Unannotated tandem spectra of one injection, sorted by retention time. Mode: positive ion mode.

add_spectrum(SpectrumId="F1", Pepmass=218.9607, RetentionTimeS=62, mass=[178.9452, 134.9559, 180.9460, 196.9560, 164.9621, 162.9734, 162.9465, 148.0012, 206.9371, 152.9497, 168.9500, 177.9517, 140.9988, 159.0086, 158.0514, 167.9464, 133.9619, 177.9930, 102.9296, 104.9333, 148.9666, 176.9373, 208.9306, 147.0177, 86.9332, 140.0069, 158.9561, 165.1573, 137.8886, 142.9919, 192.9668, 196.9245, 197.9687, 98.9345, 136.9000, 148.9326], intensity=[100, 49, 26, 18, 15, 13, 12, 12, 12, 11, 10, 10, 9, 9, 8, 8, 7, 7, 7, 7, 7, 7, 7, 7, 6, 6, 6, 6, 6, 6, 6, 6, 6, 6, 6, 6])

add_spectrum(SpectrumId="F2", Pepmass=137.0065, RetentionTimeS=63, mass=[116.0049, 107.0000, 97.9949, 98.9899, 100.9878, 105.0475, 124.9745, 129.0160, 90.9777, 118.0026, 110.0061, 114.9848, 119.9998, 134.9787, 115.0040, 125.0105, 106.9788, 106.8932, 106.8603, 107.9996, 119.0164, 122.0621, 133.9815, 65.0520, 123.9890, 116.9309], intensity=[100, 81, 30, 16, 7, 7, 7, 7, 7, 7, 6, 6, 6, 6, 6, 6, 6, 6, 6, 6, 6, 5, 5, 5, 5, 5])

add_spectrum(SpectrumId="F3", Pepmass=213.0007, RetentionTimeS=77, mass=[137.0011, 146.0066, 116.0060, 107.0008, 176.0103, 97.9957, 200.1254, 145.9819, 147.0060, 155.0101, 125.0126, 177.0062, 125.9891, 136.9624, 138.0006, 142.0866, 53.9604, 107.9968, 198.1344, 105.0740, 170.0080, 135.0566, 120.0063, 169.1373, 138.9937, 193.9327], intensity=[100, 85, 40, 37, 34, 13, 10, 9, 9, 9, 8, 8, 8, 8, 8, 8, 8, 7, 7, 7, 6, 6, 6, 6, 6, 5])

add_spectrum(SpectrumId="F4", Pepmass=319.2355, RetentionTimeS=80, mass=[162.9742, 240.9870, 180.9833, 242.9884, 209.9735, 164.9701, 241.9997, 134.9800, 163.9775, 258.9953, 165.9641, 180.9177, 242.8794, 239.1012, 147.9532, 317.2299, 48.9403, 241.0283, 201.9656, 202.9992, 178.9637, 190.9681, 240.2596, 210.9793, 214.0504, 165.1703, 167.9776, 198.9929], intensity=[100, 46, 20, 12, 11, 9, 9, 8, 8, 7, 6, 5, 5, 5, 5, 4, 4, 4, 4, 4, 4, 4, 4, 4, 4, 4, 4, 4])

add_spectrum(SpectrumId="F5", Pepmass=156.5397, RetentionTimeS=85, mass=[116.0056, 107.0000, 97.9944, 146.0061, 137.0020, 147.0042, 113.9656, 137.9992, 117.0016, 107.9956, 125.0105, 98.9903, 139.0037, 152.9248, 99.9863, 118.0025, 132.0192, 89.9763, 145.9050, 112.9622, 116.9155, 107.9637, 124.9704, 148.0011, 97.9590, 130.9922, 127.0053, 114.9656, 115.9792, 134.9738, 143.9859, 110.0231], intensity=[100, 78, 53, 46, 26, 15, 14, 13, 10, 9, 8, 8, 6, 5, 5, 5, 5, 4, 4, 4, 4, 4, 4, 4, 4, 4, 4, 4, 4, 4, 4, 3])

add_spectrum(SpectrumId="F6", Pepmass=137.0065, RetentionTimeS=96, mass=[116.0061, 107.0001, 97.9950, 125.0101, 115.0088, 127.9852, 108.9931, 107.0683, 92.9799, 117.0061, 99.9884, 106.9675, 126.0050, 100.0064, 107.9965, 107.0536, 119.9214, 130.0013, 90.9588, 97.9592, 105.9797, 118.0049, 110.9934, 123.9936, 119.0101, 134.9809, 118.9146], intensity=[100, 91, 81, 32, 9, 9, 9, 9, 8, 8, 8, 8, 8, 7, 7, 7, 7, 7, 7, 7, 6, 6, 6, 6, 6, 6, 5])

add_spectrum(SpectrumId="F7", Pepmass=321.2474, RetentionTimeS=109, mass=[162.9734, 240.9876, 180.9844, 242.9856, 241.9898, 198.9946, 184.9550, 218.9402, 131.0152, 204.1064, 173.1363, 180.9578, 243.9776, 179.9740, 181.1586, 280.0979, 236.9244, 235.0077, 160.1375, 166.9680, 147.9435, 244.9787, 258.9987, 162.2066, 241.1488, 304.2023, 124.1222, 163.9780, 243.9856, 260.9883, 319.2266, 164.9707], intensity=[100, 60, 52, 18, 13, 9, 7, 6, 6, 6, 6, 6, 6, 5, 5, 5, 5, 5, 5, 5, 4, 4, 4, 4, 4, 4, 4, 4, 4, 4, 4, 3])

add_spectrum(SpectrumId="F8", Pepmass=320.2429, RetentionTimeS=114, mass=[162.9754, 240.9869, 180.9846, 198.9987, 241.9953, 163.9756, 242.9884, 164.9736, 166.9733, 167.9700, 133.1010, 243.9943, 118.9907, 274.2638, 184.9714, 223.1863, 225.2484, 157.0102, 279.0999, 258.9997], intensity=[100, 51, 19, 14, 13, 12, 11, 10, 9, 8, 7, 7, 7, 7, 6, 6, 6, 6, 6, 5])

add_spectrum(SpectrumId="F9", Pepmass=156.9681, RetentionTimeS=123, mass=[107.0006, 116.0045, 97.9949, 146.0071, 137.0018, 107.9981, 117.0034, 147.0069, 116.9776, 138.0006, 98.9986, 118.0007, 134.9809, 123.9960, 130.0695, 133.9805, 139.0005, 145.9583, 108.9962, 113.9620, 117.9618, 117.0407, 105.9778, 106.9614, 141.0925, 90.9855, 115.9636, 129.9878, 139.8377, 147.9292, 95.0892, 140.9530, 125.9672], intensity=[100, 67, 36, 23, 22, 17, 17, 13, 10, 8, 6, 6, 6, 6, 6, 6, 5, 5, 5, 5, 5, 5, 5, 5, 5, 5, 4, 4, 4, 4, 4, 4, 4])

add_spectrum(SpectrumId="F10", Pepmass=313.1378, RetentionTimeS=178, mass=[250.1571, 220.1057, 237.1631, 215.1229, 197.0966, 213.0991, 101.0642, 135.0792, 275.0750, 310.1854, 171.1179, 239.1593, 254.1023, 223.0550, 296.2027, 133.0640, 153.0923, 231.0959, 121.0616, 155.0833, 166.0459, 147.0708, 153.0159, 199.0263, 189.0969, 145.0985, 145.9772, 285.9496, 290.1038, 174.9502, 223.1293, 249.0900, 264.9217, 191.0366, 222.9807, 235.1629], intensity=[100, 95, 84, 73, 71, 70, 67, 67, 67, 66, 65, 65, 65, 63, 63, 62, 61, 61, 59, 59, 59, 58, 58, 58, 57, 56, 56, 56, 56, 54, 54, 54, 54, 53, 53, 53])

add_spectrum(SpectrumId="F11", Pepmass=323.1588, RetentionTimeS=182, mass=[255.1194, 286.1178, 321.1536, 241.0990, 143.9764, 161.0452, 256.1400, 129.0906, 244.0030, 277.1345, 200.1508, 321.2401, 272.1678, 242.1136, 243.1254, 91.0612, 124.0866, 285.1257, 303.1684, 162.9702, 189.0859, 195.1708, 224.0518, 249.0303, 290.0596, 256.0827, 305.1293, 307.1349, 151.0015, 155.0785, 239.0608, 107.9720, 189.1324, 207.1108, 241.0712, 243.1706], intensity=[100, 31, 30, 28, 26, 24, 24, 23, 23, 23, 23, 23, 22, 22, 21, 21, 21, 21, 21, 21, 21, 20, 20, 20, 20, 20, 20, 20, 19, 19, 19, 19, 19, 19, 19, 19])

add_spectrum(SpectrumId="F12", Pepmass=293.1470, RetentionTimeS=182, mass=[211.0790, 160.1313, 145.1032, 245.0735, 219.1373, 122.9034, 207.1405, 130.0873, 262.1498, 105.0740, 154.0551, 259.0113, 253.1138, 119.0673, 185.0914, 189.1270, 192.0666, 242.0702, 147.1166, 125.0238, 140.0492, 176.0601, 291.1541, 106.0780, 165.0498, 237.0921, 239.1332, 52.9304, 174.0511, 167.0706, 216.1164, 217.1650, 272.0923, 136.0510, 215.1404, 273.2190], intensity=[100, 92, 86, 74, 69, 60, 59, 58, 58, 56, 50, 50, 49, 48, 47, 47, 47, 47, 46, 45, 45, 45, 45, 44, 44, 44, 44, 42, 42, 41, 41, 41, 41, 40, 40, 40])

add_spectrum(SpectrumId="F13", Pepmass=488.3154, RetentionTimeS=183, mass=[255.1195, 256.1240, 257.1258, 393.1130, 470.2844, 413.2670, 253.1048, 254.7880, 414.2691, 252.1109, 145.0456, 251.1308, 260.0177, 93.0679, 116.9391, 387.1462, 297.1039, 477.7318], intensity=[100, 15, 9, 4, 4, 3, 3, 3, 3, 2, 2, 2, 2, 2, 2, 2, 2, 2])

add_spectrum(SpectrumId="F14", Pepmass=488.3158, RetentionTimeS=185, mass=[255.1202, 413.2698, 256.1198, 251.1246, 470.2899, 257.1256, 486.3407, 382.1877, 267.1219, 420.0038, 471.2817, 393.1024, 443.2664, 395.2645, 358.1160, 412.2838, 385.1619, 161.1308, 165.0982, 173.1279, 275.0576, 283.0558, 453.2010, 173.0965, 240.0584, 283.0826, 307.1100, 273.1477, 333.1324, 268.1735, 325.0460, 331.1305, 413.1962, 137.0950, 193.0550, 423.2455], intensity=[100, 28, 22, 15, 15, 15, 13, 13, 11, 11, 11, 11, 11, 10, 10, 10, 10, 10, 10, 10, 10, 10, 10, 10, 10, 10, 10, 9, 9, 9, 9, 9, 9, 9, 9, 9])

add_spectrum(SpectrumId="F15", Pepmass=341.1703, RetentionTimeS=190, mass=[339.1341, 339.2177, 253.0762, 178.0649, 245.1393, 262.0480, 290.0669, 207.9741, 268.1254, 294.0903, 215.0677, 261.1057, 262.1470, 291.0806, 216.1401, 300.0894, 303.1862, 153.0678, 159.0665, 185.1337, 261.1491, 273.0915, 141.0710, 224.2428, 273.1178, 195.0793, 204.0467, 255.1636, 297.8665, 300.2101, 93.0682, 109.0252, 147.0806, 249.0998, 282.1967, 177.0249], intensity=[100, 100, 89, 88, 88, 86, 83, 79, 79, 79, 76, 73, 73, 71, 70, 70, 70, 68, 68, 68, 68, 68, 67, 67, 67, 65, 65, 65, 65, 65, 64, 64, 64, 64, 64, 62])

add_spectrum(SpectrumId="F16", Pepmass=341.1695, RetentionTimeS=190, mass=[339.2130, 261.1087, 339.1817, 240.2327, 265.1039, 237.1126, 263.1240, 213.0740, 241.1000, 227.0899, 209.1164, 263.1691, 277.1081, 262.1131, 240.0404, 187.0501, 252.0322, 245.1609, 284.9478, 317.1126, 134.1059, 297.1831, 307.1884, 304.1777, 188.9984, 230.1275, 233.0894, 313.0891, 301.0724, 301.1346, 125.0573, 273.0485, 291.6923, 191.1082, 202.9167, 181.0861], intensity=[100, 78, 70, 53, 43, 43, 39, 37, 33, 31, 30, 30, 29, 26, 26, 25, 24, 23, 23, 23, 22, 22, 22, 21, 21, 21, 21, 21, 21, 21, 20, 20, 20, 20, 20, 19])

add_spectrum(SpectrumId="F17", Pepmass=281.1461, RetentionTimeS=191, mass=[249.1075, 279.2061, 279.1551, 162.0621, 151.0725, 250.1025, 257.1125, 203.0783, 201.0867, 135.1149, 140.9315, 145.9219, 185.0496, 223.1175, 134.1013, 159.1366, 98.9761, 163.1100, 175.0582, 131.0903, 193.0802, 207.2112, 224.1621, 261.1456, 261.1924, 205.0455, 218.0899, 113.0998, 153.0898, 225.0091, 244.1181, 265.2101, 218.0046, 151.0041, 163.1482, 177.0544], intensity=[100, 96, 91, 76, 75, 70, 70, 67, 66, 63, 63, 63, 63, 61, 59, 59, 58, 58, 58, 57, 57, 57, 57, 57, 57, 56, 56, 54, 54, 54, 54, 54, 53, 52, 52, 52])

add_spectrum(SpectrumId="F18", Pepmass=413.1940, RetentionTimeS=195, mass=[155.1087, 200.0777, 208.1174, 309.1411, 333.6926, 139.1112, 297.1008, 231.0673, 239.1440, 247.1341, 376.2514, 119.0860, 127.0368, 138.9962, 213.0686, 220.0722, 329.1857, 314.1710, 353.1815, 145.0985, 325.0465, 343.1080, 278.1261, 137.0603, 161.1311, 281.0743, 411.4028, 277.7910, 155.0820, 165.1343, 267.0964, 291.2200, 295.1591, 383.0291, 103.0986, 207.1711], intensity=[100, 90, 90, 88, 88, 84, 84, 82, 82, 82, 81, 79, 76, 76, 76, 76, 75, 73, 73, 72, 72, 72, 71, 69, 69, 69, 69, 68, 66, 66, 66, 66, 66, 66, 65, 65])

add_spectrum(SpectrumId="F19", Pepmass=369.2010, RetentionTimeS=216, mass=[251.1321, 241.0707, 230.0817, 270.1454, 287.0775, 109.0685, 191.1049, 241.1078, 367.1985, 215.1078, 95.0500, 243.1702, 290.1608, 137.0950, 173.1148, 366.2579, 367.0585, 98.9759, 183.0971, 239.1496, 166.8646, 231.0970, 347.9345, 131.0923, 221.1535, 150.1417, 182.1209, 240.1107, 266.1420, 273.1826, 367.2414, 141.0729, 227.0889, 330.0123, 342.9008, 349.1903], intensity=[100, 89, 77, 63, 62, 61, 61, 59, 57, 52, 50, 50, 50, 48, 48, 48, 48, 47, 47, 47, 46, 45, 45, 44, 44, 43, 43, 43, 43, 43, 43, 42, 42, 42, 42, 42])

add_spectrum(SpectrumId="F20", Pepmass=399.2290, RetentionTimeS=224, mass=[341.2096, 339.1915, 397.2007, 235.0775, 321.1653, 349.9649, 289.0573, 153.1907, 300.1958, 133.0662, 141.0692, 323.2120, 111.0457, 287.1994, 224.1352, 323.0475, 222.1435, 168.9122, 277.1710, 325.6638, 208.0168, 317.1975, 321.1973, 353.0318, 355.2225, 137.0929, 221.1302, 321.1403, 269.1688, 273.0450, 358.7193, 74.8942, 169.1057, 283.2035, 291.0637, 315.2335], intensity=[100, 89, 64, 47, 44, 43, 41, 39, 39, 37, 37, 37, 36, 35, 34, 33, 33, 32, 32, 32, 31, 31, 30, 30, 30, 29, 29, 29, 28, 28, 28, 27, 27, 27, 27, 27])

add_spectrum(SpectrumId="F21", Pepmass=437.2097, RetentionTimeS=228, mass=[435.2748, 299.2000, 363.2110, 228.0882, 357.2031, 351.1200, 329.1386, 374.2005, 381.2057, 371.0582, 258.1313, 233.1198, 257.2017, 294.0967, 294.1581, 337.7252, 378.1761, 167.0758, 176.0865, 190.1355, 279.0893, 369.2153, 137.1325, 241.0743, 314.1603, 337.1915, 282.0827, 98.0556, 125.0572, 222.0961, 313.0784, 320.9371, 334.2089, 345.1494, 355.1296, 419.7271], intensity=[100, 95, 90, 89, 82, 74, 72, 72, 69, 68, 67, 65, 63, 63, 63, 63, 63, 62, 62, 62, 62, 62, 59, 59, 58, 58, 57, 56, 56, 56, 56, 56, 56, 56, 56, 56])

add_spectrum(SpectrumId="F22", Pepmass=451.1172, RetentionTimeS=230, mass=[307.0665, 313.1786, 449.2503, 393.1061, 411.1176, 295.1770, 285.1863, 107.0847, 214.9653, 375.1107, 395.1054, 317.1125, 267.1741, 351.0939, 335.0583, 355.1813, 277.0616, 352.2059, 430.2829, 308.0717, 190.9608, 243.1761, 256.1510, 309.0706, 154.0787, 413.1164, 175.1450, 384.1398, 225.1736, 299.1933, 171.1173, 338.8159, 320.0856, 219.1314, 298.1375, 121.0988], intensity=[100, 69, 58, 48, 48, 45, 45, 44, 44, 44, 44, 40, 39, 37, 35, 35, 34, 34, 34, 33, 32, 31, 31, 31, 30, 29, 28, 28, 27, 27, 27, 26, 26, 25, 25, 25])

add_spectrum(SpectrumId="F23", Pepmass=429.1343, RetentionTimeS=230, mass=[193.0466, 385.0944, 386.0945, 149.0203, 359.0780, 341.0662, 225.0538, 219.0960, 136.0557, 145.1080, 297.1384, 325.0712, 426.2963, 311.0745, 339.2226, 396.6828, 175.1160, 228.1573, 171.1204, 226.9595, 137.0906, 180.0512, 230.0821, 293.0737, 342.0658, 384.0813, 403.0898, 281.1022, 172.1216, 269.0518, 302.0261, 152.9445, 169.0131, 169.0390, 226.1717, 237.0803], intensity=[100, 74, 50, 41, 32, 27, 26, 24, 23, 20, 19, 19, 19, 19, 19, 19, 18, 18, 18, 18, 17, 17, 17, 17, 17, 17, 17, 16, 16, 16, 16, 16, 16, 16, 16, 16])

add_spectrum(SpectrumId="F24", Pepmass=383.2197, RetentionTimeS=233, mass=[381.1870, 163.1508, 381.2177, 313.2020, 241.1003, 360.1873, 271.1644, 307.1527, 325.2621, 276.0757, 345.1461, 135.1196, 306.1839, 371.1774, 155.0686, 174.0119, 202.0899, 165.0245, 209.0862, 308.9737, 241.1332, 263.7863, 267.1324, 279.1494, 363.1848, 236.0858, 370.2042, 152.1189, 194.1354, 237.1541, 337.1553, 100.9919, 265.1584, 315.1738, 325.2229, 366.2175], intensity=[100, 83, 82, 79, 59, 56, 55, 53, 52, 51, 49, 48, 48, 47, 47, 46, 46, 45, 45, 45, 44, 43, 43, 43, 42, 42, 42, 41, 41, 41, 41, 40, 40, 40, 40, 40])

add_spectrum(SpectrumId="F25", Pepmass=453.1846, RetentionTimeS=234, mass=[451.0943, 451.2648, 393.1059, 352.2050, 295.1865, 377.2269, 170.1068, 451.1960, 434.2552, 299.2073, 335.2265, 373.1674, 326.0484, 375.1812, 257.1572, 339.1496, 393.0508, 336.1620, 451.3121, 374.1718, 414.0592, 437.2919, 363.1755, 451.1682, 313.1887, 395.1190, 156.0961, 214.9917, 359.0965, 368.0629, 135.0783, 195.0264, 285.1806, 253.1994, 322.1505, 416.6914], intensity=[100, 85, 77, 55, 55, 54, 52, 52, 51, 50, 45, 45, 43, 42, 38, 38, 38, 37, 36, 35, 35, 35, 34, 34, 34, 33, 33, 33, 33, 33, 32, 32, 32, 31, 31, 31])

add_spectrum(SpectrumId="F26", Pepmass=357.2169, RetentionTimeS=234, mass=[355.1885, 313.1815, 209.0119, 297.1852, 227.8720, 107.0930, 141.1253, 281.2112, 335.0537, 189.0806, 161.0961, 197.1302, 355.2296, 155.0867, 157.0524, 242.1075, 278.1959, 135.0826, 169.1064, 170.1042, 217.1622, 277.1546, 293.1454, 220.9351, 247.0591, 155.1057, 220.0221, 277.0784, 285.1393, 287.8272, 295.2310, 207.1088, 212.1503, 244.1306, 279.1593, 295.1760], intensity=[100, 29, 25, 25, 25, 24, 24, 24, 23, 23, 22, 21, 21, 21, 21, 21, 21, 20, 20, 20, 20, 20, 20, 20, 20, 19, 19, 19, 19, 19, 19, 18, 18, 18, 18, 18])

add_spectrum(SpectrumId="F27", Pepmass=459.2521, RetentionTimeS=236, mass=[399.2159, 109.1051, 163.1110, 457.2213, 268.1350, 344.1964, 280.1777, 430.2379, 248.1363, 107.0868, 161.0908, 201.1661, 239.1410, 401.2236, 173.0917, 291.0877, 135.1150, 184.1439, 273.1801, 377.0974, 193.1080, 273.1374, 390.1466, 241.1548, 276.1285, 282.1966, 305.2026, 121.0639, 338.1206, 385.1705, 124.1111, 177.0889, 263.1401, 278.1196, 339.1919, 390.2213], intensity=[100, 96, 90, 90, 87, 87, 84, 79, 78, 76, 76, 76, 76, 75, 73, 70, 69, 69, 69, 69, 67, 67, 67, 66, 66, 66, 66, 63, 63, 63, 61, 61, 61, 61, 61, 61])

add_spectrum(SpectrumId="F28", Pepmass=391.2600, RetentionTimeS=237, mass=[389.2295, 177.1261, 345.1420, 197.1304, 331.1904, 361.1987, 297.1816, 279.1718, 315.1846, 375.2074, 149.0254, 291.1967, 201.1293, 99.0832, 235.1012, 336.6624, 177.0829, 316.1994, 143.0849, 145.1011, 315.1068, 131.0945, 295.1151, 313.1862, 315.0544, 370.9591, 317.1378, 340.1438, 284.1056, 95.0814, 127.0706, 163.0391, 196.1165, 232.1034, 347.1345, 366.1721], intensity=[100, 43, 41, 36, 35, 32, 31, 31, 31, 31, 30, 29, 29, 28, 28, 28, 27, 27, 26, 26, 25, 24, 24, 23, 23, 23, 23, 23, 22, 22, 22, 22, 22, 22, 22, 22])

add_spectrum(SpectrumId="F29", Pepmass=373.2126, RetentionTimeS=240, mass=[371.2229, 371.1866, 329.1748, 232.9251, 295.1692, 297.1880, 310.9364, 203.0329, 191.0641, 357.2079, 214.9216, 172.0903, 171.0814, 195.0995, 339.1531, 161.0982, 310.8781, 153.0233, 177.1020, 217.0704, 249.1272, 292.9288, 215.1433, 139.0760, 216.1516, 307.2082, 331.9282, 343.7238, 180.9790, 250.9391, 268.9991, 277.2207, 107.0868, 155.0585, 231.0824, 334.2162], intensity=[100, 48, 46, 43, 43, 42, 42, 39, 38, 36, 35, 35, 34, 32, 32, 32, 32, 31, 31, 31, 31, 31, 30, 29, 29, 29, 29, 28, 28, 28, 28, 28, 27, 27, 27, 27])

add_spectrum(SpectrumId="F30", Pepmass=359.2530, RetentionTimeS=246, mass=[357.2048, 299.1979, 199.1457, 133.0997, 113.0998, 133.0617, 300.2007, 301.2120, 261.0780, 213.1630, 357.1544, 297.1110, 151.1116, 283.2084, 248.1831, 185.1337, 195.1458, 327.1559, 168.0495, 195.0735, 206.0468, 208.0925, 242.1569, 316.1811, 334.3544, 346.4001, 147.1147, 171.1126, 219.0927, 296.2335, 135.1172, 184.1140, 101.0018, 129.0752, 160.1247, 217.1162], intensity=[100, 12, 11, 11, 11, 11, 10, 10, 10, 9, 9, 8, 8, 8, 8, 7, 7, 7, 7, 7, 7, 7, 7, 7, 7, 7, 7, 7, 7, 7, 7, 7, 7, 7, 7, 7])

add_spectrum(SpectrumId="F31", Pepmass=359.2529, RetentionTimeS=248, mass=[357.2030, 301.2171, 288.9199, 299.2003, 277.1312, 239.1008, 215.1812, 344.1998, 300.1303, 197.1217, 316.2767, 179.1071, 325.1577, 243.0993, 129.0557, 205.1209, 305.2058, 338.2227, 345.2492, 149.9445, 183.1109, 225.1702, 268.2782, 303.1303, 303.3452, 341.2152, 66.8800, 133.0649, 219.0931, 247.0996, 316.0219, 232.9314, 257.1529, 279.1890, 311.2009, 105.0688], intensity=[100, 11, 10, 9, 9, 8, 7, 7, 7, 7, 7, 7, 7, 6, 6, 6, 6, 6, 6, 6, 6, 6, 6, 6, 6, 6, 5, 5, 5, 5, 5, 5, 5, 5, 5, 5])

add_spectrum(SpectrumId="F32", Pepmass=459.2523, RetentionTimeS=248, mass=[457.2232, 339.1951, 357.0741, 343.1927, 299.1727, 230.0851, 287.1252, 119.0794, 422.1932, 292.2328, 325.2330, 397.1964, 137.0603, 396.2033, 391.1611, 177.0861, 193.0857, 309.1480, 384.8826, 194.9679, 199.1049, 207.1452, 245.1109, 380.4511, 132.9423, 231.1338, 325.1720, 161.0603, 224.1531, 303.1407, 311.1622, 327.9338, 371.2000, 386.1081, 389.1911, 105.0720], intensity=[100, 82, 55, 53, 50, 48, 48, 46, 46, 45, 45, 44, 42, 42, 41, 40, 40, 40, 40, 39, 39, 39, 39, 39, 38, 38, 38, 37, 37, 37, 37, 37, 37, 37, 37, 36])

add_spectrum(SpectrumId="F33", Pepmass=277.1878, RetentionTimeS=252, mass=[275.2040, 189.1655, 225.1858, 121.1011, 275.1359, 205.1223, 275.1609, 210.1551, 188.0968, 119.0846, 181.0649, 183.1158, 238.0499, 65.0409, 201.0220, 221.1572, 144.0960, 179.0967, 197.1248, 262.2372, 176.0761, 148.1178, 108.0859, 151.1180, 205.0977, 202.1438, 261.0498, 124.1178, 113.0957, 140.0070, 161.1322, 149.0153, 149.0955, 178.0808, 181.9899, 212.1997], intensity=[100, 61, 51, 47, 35, 33, 32, 32, 26, 25, 24, 24, 24, 23, 23, 23, 22, 22, 22, 22, 22, 22, 21, 21, 21, 21, 21, 20, 20, 20, 20, 19, 19, 19, 19, 19])

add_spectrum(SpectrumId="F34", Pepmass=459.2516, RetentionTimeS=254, mass=[397.1945, 131.0836, 371.2298, 177.0895, 398.1960, 399.2201, 223.1118, 457.2165, 245.1175, 166.0974, 457.3350, 363.0332, 401.2147, 163.0390, 186.1396, 389.1451, 204.9716, 398.1115, 422.0262, 185.1364, 388.6938, 125.0952, 305.1054, 191.1386, 199.1501, 393.4280, 111.0396, 219.1346, 147.0782, 217.0832, 178.0835, 183.0304, 327.0808, 443.2913, 351.1167, 359.2392], intensity=[100, 46, 45, 43, 42, 42, 40, 36, 35, 33, 33, 30, 30, 30, 30, 30, 29, 29, 29, 28, 28, 28, 27, 27, 27, 27, 26, 26, 25, 25, 24, 24, 24, 24, 24, 24])

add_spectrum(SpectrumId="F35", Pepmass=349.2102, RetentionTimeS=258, mass=[274.0910, 347.1814, 187.1493, 130.9400, 166.1512, 273.1308, 177.0147, 119.0882, 191.1479, 338.7100, 261.0975, 347.2936, 152.9323, 271.1601, 311.1536, 264.0610, 142.0891, 213.1631, 214.0968, 251.1693, 255.1062, 117.0706, 121.1011, 172.1138, 209.9301, 309.1718, 150.1302, 178.0976, 223.0938, 237.1449, 133.1031, 275.0945, 269.1596, 123.0793, 262.8723, 275.1278], intensity=[100, 61, 28, 27, 27, 27, 26, 26, 26, 26, 25, 25, 25, 25, 25, 24, 24, 24, 24, 24, 24, 23, 23, 23, 23, 23, 23, 23, 23, 23, 22, 22, 22, 21, 21, 21])

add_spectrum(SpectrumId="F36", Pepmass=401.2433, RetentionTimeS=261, mass=[367.1075, 399.1331, 339.1924, 368.1125, 399.2133, 340.1177, 280.0992, 295.1230, 296.1322, 355.1451, 323.1148, 341.1218, 339.1187, 308.0912, 307.0836, 335.0747, 369.1053, 398.1237, 356.1475, 340.1946, 119.0862, 279.0923, 325.1017, 289.1713, 87.0410, 341.2023, 340.1656, 324.1176, 268.1133, 358.2048, 315.1812, 219.0965, 292.1892, 399.0375, 177.0826, 201.1689], intensity=[100, 75, 61, 43, 33, 32, 28, 18, 17, 17, 17, 17, 15, 14, 13, 13, 13, 11, 10, 9, 8, 8, 8, 7, 7, 6, 6, 6, 6, 6, 5, 5, 5, 5, 5, 5])

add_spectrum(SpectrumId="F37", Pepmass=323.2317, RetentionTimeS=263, mass=[305.2137, 321.2056, 321.2455, 321.1724, 189.0071, 303.1901, 279.0934, 123.1113, 251.2437, 219.1762, 272.2277, 131.8642, 129.0548, 235.2095, 244.2089, 290.0435, 212.1102, 265.1006, 320.2467, 190.0674, 261.1463, 289.1424, 197.1083, 233.9019, 261.0948, 294.2067, 173.1313, 187.0995, 275.1347, 106.0701, 111.0440, 133.9105, 177.0919, 227.0561, 231.1315, 249.1504], intensity=[100, 59, 34, 25, 23, 22, 21, 20, 20, 20, 19, 19, 18, 18, 17, 17, 17, 17, 17, 17, 17, 17, 16, 16, 16, 16, 16, 16, 16, 15, 15, 15, 15, 15, 15, 15])

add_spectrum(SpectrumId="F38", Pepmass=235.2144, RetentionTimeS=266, mass=[217.1965, 191.1780, 189.1641, 175.1501, 135.1156, 161.1309, 233.1979, 123.1156, 95.0840, 177.1644, 194.9599, 151.1452, 93.0748, 137.0955, 191.1167, 218.2057, 133.1035, 138.1367, 124.0092, 128.0618, 197.0187, 116.0223, 121.0662, 208.1206, 113.0985, 168.0060, 153.0753, 160.1366, 171.1051, 148.0477, 194.1272, 214.0883, 125.1376, 136.0536, 151.1168, 173.9674], intensity=[100, 32, 30, 29, 28, 21, 20, 20, 19, 18, 18, 17, 15, 15, 15, 14, 14, 14, 14, 13, 13, 13, 13, 13, 13, 13, 12, 12, 12, 12, 12, 12, 12, 12, 12, 12])

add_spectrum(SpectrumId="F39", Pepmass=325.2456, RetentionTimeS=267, mass=[323.2188, 309.1799, 291.1619, 176.0842, 143.1112, 153.0236, 305.1368, 250.0997, 279.0931, 155.0836, 285.1430, 221.1514, 307.1459, 205.1227, 227.0919, 283.0634, 177.1632, 207.1441, 243.1276, 99.0812, 129.0670, 280.0414, 99.9308, 179.1368, 272.0534, 292.1721, 114.9210, 241.2014, 223.0643, 305.2168, 249.2193, 322.8728, 323.2914, 165.9667, 285.1027], intensity=[100, 26, 24, 13, 13, 12, 12, 12, 12, 12, 12, 12, 11, 11, 11, 11, 11, 11, 11, 10, 10, 10, 10, 10, 10, 10, 10, 10, 9, 9, 9, 9, 9, 8, 8])

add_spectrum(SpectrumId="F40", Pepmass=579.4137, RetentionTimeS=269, mass=[309.1735, 291.1639, 327.1840, 561.3784, 328.1931, 543.3777, 310.1775, 315.1869, 292.1642, 562.3817, 345.1980, 327.2325, 110.9766, 195.0624, 577.3271, 293.1668, 307.1839, 551.2577, 549.3669, 577.2758, 153.1342, 241.1083, 266.1118, 576.3759, 206.1212, 309.7878, 227.0225, 377.1707, 576.2726, 139.1135, 311.1265, 573.4557, 431.1793, 482.1095, 263.1497, 308.2032], intensity=[100, 73, 42, 39, 31, 26, 21, 20, 20, 19, 15, 13, 12, 10, 10, 10, 10, 9, 8, 8, 8, 8, 8, 8, 8, 8, 7, 7, 7, 7, 7, 7, 7, 7, 7, 7])

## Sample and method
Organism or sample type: Cyanobacteria
Instrument: maXis
Study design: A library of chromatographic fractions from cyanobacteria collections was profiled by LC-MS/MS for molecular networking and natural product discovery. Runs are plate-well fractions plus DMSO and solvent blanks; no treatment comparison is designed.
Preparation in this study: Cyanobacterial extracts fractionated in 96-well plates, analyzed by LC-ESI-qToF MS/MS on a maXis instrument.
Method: LC-ESI-qToF MS/MS, maXis
Data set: Cyanobacteria
